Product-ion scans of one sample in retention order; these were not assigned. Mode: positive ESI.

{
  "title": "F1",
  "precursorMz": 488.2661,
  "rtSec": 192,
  "peaks": [[86.0981, 36], [102.0543, 24], [110.0701, 40], [120.0835, 27], [129.1037, 39], [183.1151, 26], [185.0946, 23], [186.1259, 25], [195.0804, 26], [197.1295, 49], [200.1406, 25], [201.1221, 100], [215.1377, 27], [217.0810, 22], [229.1173, 23], [242.1505, 29], [252.1360, 21], [436.2634, 27]]
}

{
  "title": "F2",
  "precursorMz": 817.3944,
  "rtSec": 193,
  "peaks": [[227.1048, 22], [256.1300, 10], [284.1215, 26], [302.1366, 35], [314.1293, 17], [399.1874, 11], [399.2396, 12], [401.2054, 32], [403.1816, 100], [404.1905, 34], [415.2115, 13], [416.1729, 15], [488.2703, 8], [700.3113, 14], [813.8738, 8], [814.3810, 9], [815.3701, 10], [817.3936, 47]]
}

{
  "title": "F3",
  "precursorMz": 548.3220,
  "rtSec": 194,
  "peaks": [[116.0726, 29], [120.0822, 23], [129.1026, 24], [136.0760, 28], [187.1085, 23], [199.1794, 100], [201.1240, 43], [203.1031, 21], [215.1386, 24], [227.1743, 48], [229.1181, 22], [231.0976, 44], [244.1658, 33], [325.1846, 26], [482.7728, 25], [539.3166, 25], [539.8212, 29], [546.3074, 21]]
}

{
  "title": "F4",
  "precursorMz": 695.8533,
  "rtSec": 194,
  "peaks": [[159.0812, 16], [217.1216, 17], [229.1561, 23], [244.0918, 45], [263.1380, 21], [271.1717, 15], [329.1837, 15], [357.1761, 40], [358.1856, 22], [574.3146, 16], [596.3009, 21], [613.3294, 23], [674.3452, 24], [684.3760, 16], [692.3364, 15], [693.3093, 16], [693.3644, 14], [695.8505, 100]]
}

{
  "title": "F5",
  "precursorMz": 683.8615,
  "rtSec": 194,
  "peaks": [[132.1011, 8], [187.1103, 14], [212.0995, 11], [215.1348, 8], [286.1772, 8], [401.2057, 8], [483.2204, 7], [491.2396, 7], [506.2321, 7], [555.2408, 7], [567.7972, 12], [665.3525, 8], [674.3646, 14], [676.3361, 7], [681.2997, 9], [681.4043, 9], [682.3269, 18], [683.8652, 100]]
}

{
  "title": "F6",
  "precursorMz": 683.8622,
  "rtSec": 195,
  "peaks": [[118.0879, 13], [129.1012, 13], [217.1184, 8], [227.1015, 9], [229.1555, 23], [395.1966, 11], [458.2070, 13], [553.3105, 9], [636.7817, 9], [665.3401, 10], [666.3009, 8], [674.3676, 9], [675.3734, 18], [680.5814, 8], [681.3002, 16], [681.3748, 10], [682.3184, 9], [683.8602, 100]]
}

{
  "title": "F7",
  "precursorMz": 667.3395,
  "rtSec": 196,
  "peaks": [[129.1008, 10], [136.0753, 10], [159.0740, 12], [187.0681, 6], [188.0692, 6], [203.0999, 7], [213.0878, 6], [230.1129, 100], [231.1129, 9], [245.0747, 7], [260.1404, 7], [261.1394, 7], [297.1530, 25], [298.1584, 6], [325.1481, 21], [343.1939, 13], [438.2341, 11], [439.2436, 6]]
}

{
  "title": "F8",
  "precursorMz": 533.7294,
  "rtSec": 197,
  "peaks": [[120.0818, 35], [129.1005, 28], [130.0671, 25], [143.1171, 31], [159.0908, 44], [170.0612, 23], [187.0859, 28], [215.1385, 62], [225.0643, 27], [256.1081, 24], [273.1327, 96], [301.1273, 42], [455.9251, 27], [468.6933, 38], [525.2279, 25], [530.2703, 28], [531.2685, 100], [533.7310, 53]]
}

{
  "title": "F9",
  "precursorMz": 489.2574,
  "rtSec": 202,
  "peaks": [[116.0719, 21], [120.0821, 38], [129.1035, 33], [133.0620, 26], [173.1279, 23], [201.1229, 100], [215.1392, 49], [217.0810, 47], [226.0799, 26], [229.1134, 66], [229.1531, 32], [243.1318, 77], [244.0925, 63], [245.0780, 73], [245.1893, 52], [263.1365, 46], [357.1705, 30], [376.1788, 31]]
}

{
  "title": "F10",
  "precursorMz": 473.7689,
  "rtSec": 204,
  "peaks": [[86.0973, 21], [120.0788, 54], [159.0902, 21], [177.1002, 26], [200.1376, 22], [201.1245, 100], [211.1043, 20], [211.1419, 34], [215.1381, 34], [229.1183, 52], [229.1551, 57], [231.1030, 26], [243.1324, 44], [245.1790, 19], [246.1429, 19], [343.1548, 21], [344.1459, 44], [456.3143, 25]]
}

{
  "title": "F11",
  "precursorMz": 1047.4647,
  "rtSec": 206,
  "peaks": [[157.0724, 3], [168.0604, 3], [173.0780, 3], [215.1427, 3], [229.1556, 3], [366.1366, 6], [585.2747, 3], [675.2856, 3], [759.0828, 3], [803.4515, 3], [886.4468, 3], [899.3652, 3], [977.4830, 3], [1016.8194, 3], [1044.5225, 3], [1045.3627, 3], [1045.5417, 4], [1047.4677, 100]]
}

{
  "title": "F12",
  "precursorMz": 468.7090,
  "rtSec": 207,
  "peaks": [[120.0794, 53], [129.1012, 62], [130.0618, 18], [136.0737, 24], [159.0914, 100], [170.0591, 31], [190.0691, 50], [197.1262, 39], [201.1222, 36], [213.0669, 20], [215.1384, 29], [229.1163, 23], [233.1669, 18], [240.1347, 33], [242.1537, 19], [285.0888, 27], [362.1016, 20], [460.1917, 23]]
}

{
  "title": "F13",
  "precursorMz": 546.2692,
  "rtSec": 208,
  "peaks": [[86.0972, 14], [110.0725, 26], [120.0813, 35], [129.1040, 14], [136.0767, 33], [137.0770, 15], [143.1172, 16], [156.0862, 14], [159.0893, 14], [173.1303, 19], [183.1126, 18], [185.0556, 18], [188.0725, 23], [201.1228, 100], [203.0646, 17], [215.1354, 26], [229.1175, 23], [243.1370, 17]]
}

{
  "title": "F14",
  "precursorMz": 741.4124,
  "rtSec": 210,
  "peaks": [[102.0562, 15], [189.1248, 17], [214.1661, 15], [269.1719, 16], [398.1654, 25], [399.1715, 19], [400.2215, 23], [469.2448, 16], [482.2871, 17], [511.2549, 47], [512.2712, 16], [582.3204, 19], [610.3156, 29], [628.3331, 17], [739.2983, 26], [739.4305, 25], [739.4915, 22], [741.4149, 100]]
}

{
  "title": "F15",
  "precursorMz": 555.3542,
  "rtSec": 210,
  "peaks": [[120.0839, 7], [129.1026, 15], [136.0779, 7], [147.1131, 6], [161.0750, 6], [182.0798, 8], [201.1250, 7], [215.1376, 7], [216.0961, 5], [218.1494, 14], [229.1573, 22], [297.1591, 29], [325.1515, 29], [326.1525, 9], [438.2317, 9], [496.3603, 10], [544.7975, 5], [555.3539, 100]]
}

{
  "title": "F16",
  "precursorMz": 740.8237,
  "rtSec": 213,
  "peaks": [[161.0923, 13], [189.1222, 36], [203.1020, 11], [217.1181, 21], [229.1566, 12], [290.1708, 49], [413.2363, 52], [512.3147, 11], [524.3055, 13], [628.7515, 14], [638.2722, 12], [646.7790, 16], [647.2704, 14], [666.2806, 13], [737.3826, 19], [738.3435, 10], [738.4228, 17], [740.8209, 100]]
}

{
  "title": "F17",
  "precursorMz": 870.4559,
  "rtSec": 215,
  "peaks": [[213.0902, 7], [287.1346, 10], [380.1561, 9], [398.1671, 59], [399.1697, 18], [469.2401, 7], [497.2356, 37], [498.2367, 8], [511.2491, 12], [611.3111, 10], [622.2832, 15], [628.3300, 100], [629.3311, 33], [640.2932, 30], [721.3600, 6], [739.3604, 34], [740.3630, 10], [870.4567, 56]]
}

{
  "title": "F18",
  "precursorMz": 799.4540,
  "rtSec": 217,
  "peaks": [[187.0703, 13], [187.1074, 30], [213.1589, 14], [288.1550, 18], [300.1579, 67], [301.1586, 13], [314.2078, 13], [399.2249, 100], [400.2217, 18], [455.2464, 10], [500.2725, 21], [512.3057, 36], [514.2836, 17], [585.3627, 15], [595.3466, 11], [613.3561, 91], [614.3578, 35], [781.4313, 11]]
}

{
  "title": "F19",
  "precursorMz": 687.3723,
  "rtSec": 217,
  "peaks": [[169.1318, 28], [197.1288, 29], [198.1295, 18], [203.0982, 15], [215.1380, 19], [228.1353, 14], [267.1161, 14], [326.1708, 25], [327.1259, 30], [345.1389, 14], [423.2180, 22], [424.2272, 21], [491.2537, 21], [522.2861, 22], [523.2917, 16], [588.3025, 100], [589.3071, 21], [687.3707, 65]]
}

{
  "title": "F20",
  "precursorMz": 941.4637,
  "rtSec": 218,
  "peaks": [[211.1439, 16], [298.1765, 5], [374.2050, 20], [411.2622, 6], [503.2482, 20], [504.2626, 6], [505.2453, 6], [531.2054, 9], [556.3088, 6], [560.2694, 5], [574.3260, 13], [685.3497, 15], [703.3623, 15], [704.3589, 6], [741.3417, 100], [742.3505, 41], [743.3587, 11], [941.4586, 54]]
}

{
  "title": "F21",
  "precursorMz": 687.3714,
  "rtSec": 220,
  "peaks": [[159.0891, 20], [169.1324, 33], [197.1294, 28], [201.1217, 25], [263.1401, 18], [286.1717, 21], [302.1639, 15], [342.2050, 17], [344.1448, 17], [399.2608, 23], [423.2180, 19], [442.1518, 14], [491.2472, 18], [492.2531, 14], [522.2894, 21], [588.3021, 100], [589.3073, 21], [687.3688, 62]]
}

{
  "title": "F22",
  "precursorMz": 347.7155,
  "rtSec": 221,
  "peaks": [[86.0972, 24], [110.0729, 54], [111.0751, 8], [120.0789, 11], [132.1004, 16], [136.0739, 13], [138.0643, 8], [178.1331, 34], [223.1540, 64], [224.1622, 7], [233.1402, 10], [242.1474, 13], [250.1678, 8], [251.1506, 100], [252.1527, 12], [268.1745, 18], [302.1607, 30], [344.1723, 28]]
}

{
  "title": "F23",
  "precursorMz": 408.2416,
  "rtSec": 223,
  "peaks": [[110.0742, 24], [120.0793, 100], [129.1008, 28], [185.1004, 43], [201.1248, 41], [237.1400, 27], [263.1408, 24], [293.1599, 26], [302.1720, 68], [326.1681, 45], [327.1810, 26], [332.1645, 25], [342.2556, 25], [351.6974, 25], [367.2390, 37], [373.2346, 43], [384.6788, 33], [401.2228, 98]]
}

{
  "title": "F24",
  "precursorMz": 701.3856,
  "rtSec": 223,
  "peaks": [[132.1020, 8], [187.1074, 8], [189.0831, 12], [215.1407, 7], [229.1156, 7], [229.1518, 12], [271.1397, 9], [384.2207, 8], [445.2325, 8], [473.2430, 7], [513.2662, 18], [569.3265, 9], [639.0112, 7], [669.2960, 7], [696.0392, 8], [698.3698, 13], [699.4058, 7], [701.3879, 100]]
}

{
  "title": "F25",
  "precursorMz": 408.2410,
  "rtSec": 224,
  "peaks": [[120.0824, 62], [129.1034, 31], [183.1467, 32], [185.0994, 36], [195.1165, 28], [237.1345, 47], [245.1295, 28], [254.1615, 100], [263.1385, 29], [284.1511, 30], [326.1681, 82], [327.1914, 27], [351.6992, 75], [352.2008, 36], [367.2493, 59], [373.2324, 65], [385.1984, 59], [401.2338, 60]]
}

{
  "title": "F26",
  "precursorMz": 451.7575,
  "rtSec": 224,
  "peaks": [[86.0970, 13], [120.0804, 43], [143.0436, 14], [157.0616, 14], [173.1292, 100], [184.0707, 35], [185.0557, 16], [201.1224, 34], [202.0811, 36], [230.0775, 83], [254.1610, 23], [271.1750, 19], [281.1100, 19], [288.2036, 22], [304.1634, 18], [351.7003, 20], [401.2282, 21], [417.2451, 43]]
}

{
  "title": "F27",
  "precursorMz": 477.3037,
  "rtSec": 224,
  "peaks": [[86.0979, 37], [120.0822, 16], [166.0849, 9], [199.1798, 100], [200.1868, 14], [201.1213, 8], [215.1381, 26], [227.1740, 57], [228.1780, 9], [256.1277, 10], [284.1237, 49], [285.1321, 10], [307.6756, 16], [308.1804, 10], [369.2144, 11], [397.2072, 21], [398.2120, 14], [468.2428, 27]]
}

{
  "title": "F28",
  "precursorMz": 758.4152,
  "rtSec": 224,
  "peaks": [[185.1675, 7], [187.1070, 100], [188.1096, 7], [213.1617, 12], [215.1375, 5], [288.1562, 20], [558.3034, 14], [558.8003, 6], [608.8201, 6], [614.8557, 6], [615.3324, 12], [665.3631, 28], [665.8652, 13], [666.3711, 7], [686.3221, 5], [749.3954, 8], [755.3077, 7], [756.3547, 10]]
}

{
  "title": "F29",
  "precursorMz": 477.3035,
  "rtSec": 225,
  "peaks": [[86.0983, 17], [129.1012, 18], [155.0862, 14], [173.1274, 18], [199.1811, 100], [200.1840, 30], [215.1378, 36], [227.1762, 80], [228.1795, 18], [229.1517, 25], [284.1247, 53], [300.1504, 17], [307.6826, 12], [331.2325, 32], [369.2187, 13], [397.2075, 39], [398.2099, 21], [440.2520, 18]]
}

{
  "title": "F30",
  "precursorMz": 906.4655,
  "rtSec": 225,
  "peaks": [[129.1207, 4], [254.0639, 5], [457.2382, 5], [530.2589, 5], [659.2803, 6], [668.6938, 5], [769.0703, 5], [804.0849, 5], [838.6081, 6], [843.3646, 5], [843.6404, 7], [847.1113, 4], [867.8222, 5], [902.5127, 20], [903.5090, 18], [903.7700, 4], [904.5024, 9], [906.4622, 100]]
}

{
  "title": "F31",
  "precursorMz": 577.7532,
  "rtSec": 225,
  "peaks": [[102.0588, 22], [120.0776, 21], [157.1337, 41], [171.1136, 22], [173.1272, 68], [185.1272, 26], [201.1216, 39], [205.0949, 21], [215.1407, 36], [229.1517, 26], [230.0769, 45], [240.0963, 29], [254.0593, 100], [255.0600, 22], [263.1378, 46], [300.1540, 22], [351.7027, 62], [564.3149, 21]]
}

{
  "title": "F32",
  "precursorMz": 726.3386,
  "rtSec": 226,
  "peaks": [[185.1647, 85], [213.1586, 50], [214.1657, 20], [229.1530, 60], [254.0591, 24], [429.1977, 28], [472.7077, 18], [558.2394, 25], [629.8478, 17], [717.0303, 21], [723.0326, 20], [723.3638, 100], [723.6949, 71], [724.0375, 33], [724.3260, 27], [724.3622, 32], [724.7197, 19], [726.3364, 94]]
}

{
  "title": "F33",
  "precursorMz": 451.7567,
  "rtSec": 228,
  "peaks": [[86.0986, 5], [118.0850, 4], [128.1094, 4], [173.1280, 100], [174.1325, 11], [185.0996, 4], [201.1228, 15], [237.1324, 9], [254.1605, 18], [279.1623, 4], [293.1596, 5], [302.1699, 8], [351.6990, 16], [352.1989, 7], [373.2359, 6], [384.2005, 9], [401.2291, 20], [449.2406, 5]]
}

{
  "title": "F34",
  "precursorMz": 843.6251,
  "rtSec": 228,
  "peaks": [[267.1328, 5], [457.2588, 7], [459.2437, 10], [501.1748, 15], [502.1871, 5], [535.2760, 5], [572.2158, 17], [573.2340, 10], [608.2522, 6], [643.2837, 4], [763.3310, 5], [829.8029, 5], [836.8767, 6], [839.4059, 5], [840.4969, 5], [841.4006, 8], [841.4518, 4], [843.6284, 100]]
}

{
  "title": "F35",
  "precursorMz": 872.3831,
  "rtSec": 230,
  "peaks": [[279.1338, 4], [378.2001, 2], [802.4091, 2], [835.7916, 2], [843.1260, 3], [843.6180, 8], [843.8710, 4], [844.1158, 3], [844.3552, 4], [844.4044, 3], [868.3994, 5], [868.6349, 3], [869.3790, 2], [869.6158, 7], [869.8852, 6], [870.1201, 6], [870.3794, 10], [872.3784, 100]]
}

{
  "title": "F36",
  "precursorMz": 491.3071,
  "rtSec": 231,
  "peaks": [[86.0979, 100], [102.0549, 34], [132.0773, 30], [136.0767, 26], [159.0889, 32], [173.0595, 25], [197.1276, 32], [201.1209, 64], [203.1400, 75], [215.1049, 28], [217.0802, 26], [225.1644, 28], [263.1387, 75], [264.1343, 30], [284.1218, 60], [383.2758, 30], [390.2382, 39], [468.3698, 39]]
}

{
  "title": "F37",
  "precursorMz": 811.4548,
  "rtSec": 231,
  "peaks": [[130.0667, 13], [155.0786, 15], [170.0588, 19], [215.1510, 12], [227.1021, 11], [229.1517, 19], [244.1289, 14], [252.1307, 26], [323.2137, 15], [351.1983, 35], [413.2440, 11], [435.2276, 11], [438.2358, 17], [567.2178, 14], [567.2763, 30], [680.3525, 32], [681.3582, 32], [811.4583, 100]]
}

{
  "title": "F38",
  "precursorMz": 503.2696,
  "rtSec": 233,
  "peaks": [[102.0540, 40], [120.0813, 37], [136.0741, 35], [159.0905, 39], [185.1410, 35], [201.1224, 67], [229.1526, 51], [233.1649, 42], [242.1484, 45], [279.1642, 35], [288.2033, 48], [308.1978, 40], [312.1137, 58], [329.1430, 82], [337.7006, 37], [397.2057, 100], [417.2416, 47], [453.7235, 39]]
}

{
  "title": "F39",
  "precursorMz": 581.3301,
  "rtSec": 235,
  "peaks": [[102.0571, 13], [120.0799, 13], [132.1034, 12], [175.0869, 16], [186.1230, 15], [212.1387, 11], [215.1355, 12], [228.1325, 17], [229.1508, 12], [233.1470, 23], [235.1145, 10], [263.1348, 13], [496.3612, 13], [532.2756, 13], [547.7822, 14], [556.7802, 18], [579.7492, 47], [581.3312, 100]]
}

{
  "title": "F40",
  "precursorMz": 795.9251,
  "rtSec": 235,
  "peaks": [[229.1530, 100], [230.1598, 20], [263.1392, 40], [323.1678, 8], [401.2239, 8], [458.2296, 7], [559.2328, 18], [585.3033, 41], [586.3134, 11], [665.3507, 11], [697.2964, 7], [699.2349, 8], [793.4066, 14], [793.4636, 7], [793.6689, 7], [793.8953, 12], [794.4230, 12], [795.9163, 75]]
}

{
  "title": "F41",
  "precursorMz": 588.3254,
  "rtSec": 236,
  "peaks": [[120.0816, 75], [199.1803, 55], [215.1407, 28], [227.1748, 48], [229.1532, 34], [231.0967, 51], [233.1631, 100], [245.1874, 23], [261.1593, 32], [262.1617, 28], [296.0716, 22], [344.1451, 39], [344.1816, 57], [390.1981, 27], [457.2249, 36], [457.2674, 29], [460.2526, 33], [573.3315, 33]]
}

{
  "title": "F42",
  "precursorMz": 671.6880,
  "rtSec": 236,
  "peaks": [[120.0833, 12], [136.0745, 18], [159.0893, 17], [191.1242, 16], [215.1384, 9], [263.1394, 100], [264.1478, 16], [300.1180, 13], [313.1561, 17], [318.1294, 40], [356.2173, 9], [431.2129, 90], [440.2896, 11], [452.9037, 12], [457.2675, 15], [526.2880, 14], [544.2968, 68], [585.2988, 13]]
}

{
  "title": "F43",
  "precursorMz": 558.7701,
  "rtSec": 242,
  "peaks": [[86.0957, 20], [102.0558, 17], [129.1002, 17], [132.0981, 22], [157.1342, 14], [159.0929, 22], [185.1256, 29], [187.1106, 15], [201.1222, 17], [229.1500, 23], [314.1729, 30], [398.1710, 18], [486.2350, 14], [509.2311, 54], [509.7459, 15], [527.7640, 14], [542.7796, 17], [558.7698, 100]]
}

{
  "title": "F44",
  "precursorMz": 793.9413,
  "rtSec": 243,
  "peaks": [[229.1556, 25], [230.2015, 9], [231.1676, 10], [259.0922, 9], [293.1513, 10], [383.1987, 9], [386.2409, 10], [418.2282, 10], [420.2504, 9], [482.2909, 10], [505.2412, 13], [645.2975, 12], [662.3063, 14], [663.3226, 12], [776.3906, 10], [790.4438, 22], [791.4655, 12], [793.9388, 100]]
}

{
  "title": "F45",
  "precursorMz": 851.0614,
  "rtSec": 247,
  "peaks": [[86.0948, 33], [132.0972, 69], [216.1001, 40], [227.1001, 33], [245.1836, 95], [315.1705, 35], [340.1889, 36], [471.2757, 95], [472.2847, 59], [639.3734, 34], [738.4374, 34], [808.0012, 98], [847.4167, 33], [848.3725, 38], [848.4797, 33], [848.9725, 37], [849.4838, 57], [851.0514, 100]]
}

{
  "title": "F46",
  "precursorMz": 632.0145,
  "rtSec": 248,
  "peaks": [[129.1033, 7], [136.0737, 7], [159.0955, 6], [215.1411, 11], [228.1810, 6], [229.1537, 13], [263.1334, 5], [272.1705, 7], [278.1491, 9], [341.2118, 6], [362.2064, 6], [499.2993, 6], [499.9909, 5], [570.7487, 6], [623.5659, 5], [628.6851, 5], [630.3226, 11], [632.0120, 100]]
}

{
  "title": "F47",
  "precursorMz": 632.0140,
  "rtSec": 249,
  "peaks": [[86.0981, 5], [104.0503, 5], [120.0870, 7], [129.0998, 9], [130.0883, 6], [147.1105, 7], [201.1259, 5], [215.1384, 6], [229.1535, 10], [233.1674, 5], [278.1553, 10], [279.1321, 6], [493.7461, 5], [532.7037, 5], [551.7320, 6], [562.3439, 5], [601.2549, 6], [632.0127, 100]]
}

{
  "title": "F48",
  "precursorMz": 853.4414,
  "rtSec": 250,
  "peaks": [[132.1025, 23], [227.1067, 17], [245.1844, 56], [340.1814, 14], [471.2835, 100], [471.3504, 17], [472.2779, 16], [725.9724, 24], [807.3604, 16], [808.0073, 16], [845.0623, 16], [849.9384, 18], [850.7167, 21], [851.0541, 38], [851.3900, 78], [851.4446, 17], [851.7272, 22], [853.4537, 25]]
}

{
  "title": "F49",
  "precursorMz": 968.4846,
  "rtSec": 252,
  "peaks": [[215.1447, 7], [243.1355, 7], [263.1374, 6], [355.1575, 6], [440.2490, 6], [449.2098, 7], [501.0856, 9], [616.8125, 8], [654.2564, 6], [679.3604, 9], [800.6444, 6], [838.4254, 7], [854.5400, 8], [861.3633, 7], [965.2245, 7], [965.2484, 9], [965.4532, 12], [968.4769, 100]]
}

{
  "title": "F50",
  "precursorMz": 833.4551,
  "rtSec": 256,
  "peaks": [[187.1425, 27], [215.1410, 51], [238.1185, 23], [486.2514, 27], [584.8165, 100], [585.3216, 71], [585.8222, 25], [614.8423, 22], [615.3489, 33], [635.3440, 28], [635.8553, 24], [665.3667, 80], [665.8552, 48], [800.4253, 48], [827.4597, 27], [831.4332, 83], [831.9318, 57], [833.4613, 44]]
}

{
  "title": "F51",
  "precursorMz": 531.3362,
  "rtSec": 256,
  "peaks": [[129.0998, 33], [157.0963, 24], [159.0911, 14], [187.1425, 100], [188.1451, 19], [199.1789, 16], [215.1368, 23], [216.1331, 14], [226.1575, 13], [233.1476, 17], [272.1594, 13], [284.1923, 22], [302.1684, 18], [357.1755, 20], [495.3283, 15], [497.3259, 15], [497.8289, 15], [514.2509, 12]]
}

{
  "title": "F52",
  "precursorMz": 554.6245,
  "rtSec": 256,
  "peaks": [[120.0805, 26], [129.1001, 13], [165.1013, 24], [166.0855, 11], [184.0658, 11], [187.0711, 12], [202.0803, 34], [230.0794, 56], [259.1059, 22], [276.1308, 100], [279.1662, 10], [342.2226, 10], [388.1870, 13], [389.2122, 17], [407.2291, 10], [480.7483, 10], [522.3101, 19], [522.7935, 12]]
}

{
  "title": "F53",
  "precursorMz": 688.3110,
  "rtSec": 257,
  "peaks": [[104.0523, 22], [159.0914, 100], [173.1266, 7], [187.0861, 10], [240.0992, 62], [273.1512, 9], [290.1274, 26], [295.1371, 16], [301.1513, 60], [302.1548, 7], [318.1293, 20], [318.1812, 51], [343.1477, 7], [371.1402, 42], [372.1327, 8], [529.2240, 9], [557.2181, 37], [558.2144, 10]]
}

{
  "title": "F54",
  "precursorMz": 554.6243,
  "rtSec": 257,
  "peaks": [[112.0873, 25], [120.0827, 79], [185.0594, 26], [202.0807, 100], [213.1583, 26], [230.0801, 61], [233.1658, 37], [276.1304, 92], [279.1674, 25], [281.1064, 39], [284.1258, 48], [343.1563, 46], [389.2198, 58], [417.2135, 23], [433.2168, 25], [520.2811, 31], [522.3055, 25], [533.9597, 24]]
}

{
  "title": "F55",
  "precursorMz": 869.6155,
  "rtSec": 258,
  "peaks": [[417.2450, 7], [429.2698, 7], [502.7218, 9], [553.7810, 7], [556.2108, 9], [593.6568, 7], [665.3284, 10], [688.9329, 7], [730.4711, 7], [732.9286, 10], [791.6450, 11], [813.5776, 9], [843.1631, 9], [865.6893, 7], [865.8785, 14], [865.9449, 7], [866.6124, 7], [869.6196, 100]]
}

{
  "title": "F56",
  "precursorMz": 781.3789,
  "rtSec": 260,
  "peaks": [[120.0796, 24], [136.0765, 10], [231.1006, 13], [242.0809, 8], [259.0916, 50], [261.1587, 14], [263.1428, 22], [360.1523, 15], [388.1545, 13], [406.1584, 100], [407.1567, 19], [473.2372, 12], [491.2526, 14], [501.2271, 12], [519.2472, 35], [520.2419, 17], [547.1016, 8], [781.3765, 16]]
}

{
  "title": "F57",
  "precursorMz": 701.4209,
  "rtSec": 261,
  "peaks": [[106.0644, 28], [136.0775, 16], [201.1230, 60], [229.1183, 100], [242.1504, 79], [333.0876, 34], [341.2202, 39], [342.2044, 75], [343.2011, 20], [350.1137, 17], [355.2303, 21], [359.2297, 17], [383.2260, 15], [426.2061, 16], [470.2589, 61], [471.2643, 24], [583.3379, 22], [584.3456, 17]]
}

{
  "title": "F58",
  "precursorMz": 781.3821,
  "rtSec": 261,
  "peaks": [[120.0827, 28], [229.1275, 12], [229.1505, 14], [231.0917, 10], [259.0927, 30], [261.1598, 23], [263.1392, 13], [272.1628, 12], [388.1485, 17], [390.1310, 13], [406.1579, 100], [491.2499, 23], [501.2248, 13], [519.2437, 31], [523.3212, 13], [650.2786, 15], [651.2943, 11], [658.3915, 11]]
}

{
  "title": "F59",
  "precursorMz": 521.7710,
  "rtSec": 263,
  "peaks": [[110.0686, 8], [120.0801, 100], [143.1206, 8], [185.0918, 10], [226.1195, 10], [267.1335, 25], [337.1103, 8], [343.2170, 9], [347.9846, 8], [396.1848, 10], [403.3055, 8], [417.2608, 20], [480.4901, 8], [512.7626, 17], [513.2671, 9], [513.7631, 8], [514.3386, 8], [515.8458, 8]]
}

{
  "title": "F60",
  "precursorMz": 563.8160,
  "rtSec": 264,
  "peaks": [[86.0944, 100], [129.1007, 35], [173.1241, 77], [177.1024, 30], [197.1266, 62], [215.1369, 40], [254.1565, 33], [284.1550, 35], [294.1420, 40], [302.1664, 94], [312.1534, 68], [342.6825, 46], [351.6985, 45], [379.2316, 70], [397.2504, 44], [401.2218, 51], [449.2407, 41], [557.3192, 32]]
}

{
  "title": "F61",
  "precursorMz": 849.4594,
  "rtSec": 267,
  "peaks": [[186.0872, 13], [229.1542, 11], [249.1273, 20], [429.1738, 12], [452.3247, 12], [574.2896, 68], [575.2914, 33], [615.3085, 16], [671.2985, 11], [687.3745, 12], [725.9452, 12], [726.4210, 10], [785.3812, 14], [790.9073, 13], [808.0181, 12], [815.4720, 14], [847.8681, 10], [849.4537, 100]]
}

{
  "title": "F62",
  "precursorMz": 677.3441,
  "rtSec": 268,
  "peaks": [[120.0802, 63], [174.0851, 16], [187.1480, 22], [202.0807, 65], [288.2011, 19], [321.1628, 13], [349.1466, 86], [350.1546, 22], [417.2523, 13], [448.2185, 15], [564.3015, 32], [576.8011, 15], [611.7902, 14], [660.2570, 26], [668.3310, 13], [668.8309, 24], [675.3305, 29], [677.3446, 100]]
}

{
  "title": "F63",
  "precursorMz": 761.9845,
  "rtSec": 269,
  "peaks": [[184.0775, 17], [187.1447, 25], [214.1019, 10], [302.1675, 14], [513.3364, 18], [547.8381, 11], [607.3087, 10], [610.8984, 16], [611.3992, 21], [611.8882, 18], [654.4166, 11], [654.9098, 21], [695.9348, 11], [739.5018, 12], [741.9474, 10], [756.1773, 11], [758.9802, 11], [761.9870, 100]]
}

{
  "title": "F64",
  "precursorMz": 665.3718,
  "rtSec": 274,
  "peaks": [[86.0987, 11], [173.1280, 100], [174.1326, 10], [201.1219, 22], [260.1992, 7], [282.1790, 8], [288.1532, 8], [409.2607, 7], [428.2869, 27], [429.2888, 8], [588.8061, 7], [589.2966, 6], [591.3447, 23], [592.3591, 10], [645.3372, 9], [657.4087, 7], [659.0256, 9], [665.3787, 9]]
}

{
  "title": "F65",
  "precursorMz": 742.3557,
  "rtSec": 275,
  "peaks": [[104.0526, 47], [229.1508, 68], [288.1972, 31], [417.2323, 35], [434.1758, 35], [462.1798, 45], [480.1876, 60], [564.3125, 100], [565.3038, 33], [565.3281, 36], [642.3806, 35], [682.5698, 34], [725.3629, 31], [733.8546, 47], [734.3631, 54], [734.8376, 32], [735.3708, 29], [738.4031, 35]]
}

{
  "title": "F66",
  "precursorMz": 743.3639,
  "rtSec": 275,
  "peaks": [[104.0532, 27], [201.0668, 11], [246.0890, 41], [333.1162, 20], [417.2429, 10], [435.1659, 15], [462.1812, 10], [463.1659, 10], [564.3107, 36], [605.5496, 10], [620.8123, 15], [672.3406, 11], [677.3965, 11], [723.1577, 12], [725.3423, 12], [733.8600, 18], [734.3665, 14], [743.3638, 100]]
}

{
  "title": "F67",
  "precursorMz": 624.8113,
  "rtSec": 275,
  "peaks": [[187.1415, 6], [213.1575, 4], [247.1114, 16], [622.0297, 100], [623.0353, 15]]
}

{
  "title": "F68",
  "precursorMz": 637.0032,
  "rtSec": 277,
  "peaks": [[120.0798, 59], [121.0820, 13], [147.1110, 17], [159.0900, 12], [219.1513, 100], [220.1563, 13], [247.1475, 37], [248.1547, 13], [337.1029, 14], [361.1877, 17], [397.2120, 15], [504.0619, 13], [511.2575, 16], [544.3032, 14], [586.8188, 20], [589.2946, 15], [592.6597, 12], [634.6800, 26]]
}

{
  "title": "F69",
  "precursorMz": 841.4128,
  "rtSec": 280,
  "peaks": [[173.1274, 7], [219.1386, 8], [231.1682, 12], [276.1165, 14], [277.1234, 7], [347.1527, 13], [349.1492, 27], [448.2138, 20], [703.8464, 11], [710.3883, 10], [732.3686, 17], [795.2781, 7], [796.8745, 10], [797.3662, 7], [832.5280, 10], [832.8876, 8], [839.8084, 9], [841.4087, 100]]
}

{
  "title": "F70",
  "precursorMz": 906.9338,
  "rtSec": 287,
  "peaks": [[261.1036, 9], [276.1311, 10], [294.1466, 10], [333.1213, 11], [406.2116, 12], [419.7258, 13], [660.9915, 9], [714.9042, 9], [733.5322, 10], [798.3911, 17], [807.9984, 10], [829.4096, 10], [844.1411, 16], [849.6671, 11], [862.8981, 21], [872.0023, 9], [902.9999, 13], [906.9369, 100]]
}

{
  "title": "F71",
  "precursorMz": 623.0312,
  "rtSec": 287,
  "peaks": [[104.0570, 10], [187.1401, 12], [227.1270, 11], [235.1086, 11], [253.2258, 10], [351.9723, 11], [393.9723, 22], [413.9838, 16], [419.5053, 11], [431.2561, 9], [467.2889, 10], [476.0393, 10], [477.9909, 33], [540.0103, 64], [541.0159, 11], [548.5938, 10], [558.0109, 17], [623.0292, 100]]
}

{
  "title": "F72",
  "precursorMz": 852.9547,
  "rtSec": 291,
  "peaks": [[199.1788, 27], [233.1156, 28], [346.1966, 39], [444.2679, 28], [537.2206, 32], [621.2966, 28], [623.8203, 51], [624.8195, 49], [680.3524, 33], [681.3591, 37], [716.1349, 27], [736.9085, 68], [737.4227, 37], [794.4069, 43], [794.9151, 47], [807.9932, 47], [850.4808, 29], [852.9605, 100]]
}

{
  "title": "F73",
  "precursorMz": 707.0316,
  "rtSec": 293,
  "peaks": [[184.0724, 18], [185.1645, 11], [197.1298, 14], [229.1534, 100], [230.1551, 24], [233.1153, 12], [243.1338, 12], [246.0984, 10], [400.2242, 12], [512.2619, 10], [547.0613, 9], [599.3398, 10], [626.4476, 10], [639.3383, 11], [644.0062, 9], [645.0065, 9], [655.9948, 10], [704.6923, 10]]
}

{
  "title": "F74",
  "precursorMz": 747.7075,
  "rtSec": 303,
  "peaks": [[104.0521, 40], [229.0651, 29], [246.0882, 100], [315.1125, 20], [333.1155, 18], [435.1664, 32], [444.1648, 22], [462.1806, 18], [517.3130, 20], [586.8362, 23], [605.5464, 35], [703.3655, 19], [704.3723, 20], [741.3662, 33], [741.7163, 37], [742.0409, 28], [745.1536, 19], [747.7048, 89]]
}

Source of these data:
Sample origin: Homo sapiens
Mass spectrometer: maXis
Method: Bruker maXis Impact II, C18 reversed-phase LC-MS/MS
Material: sputum
Clinical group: cystic fibrosis
Extract: ethyl acetate and methanol
Title: Longitudinal CF Sputum Samples
Keywords: Cystic Fibrosis
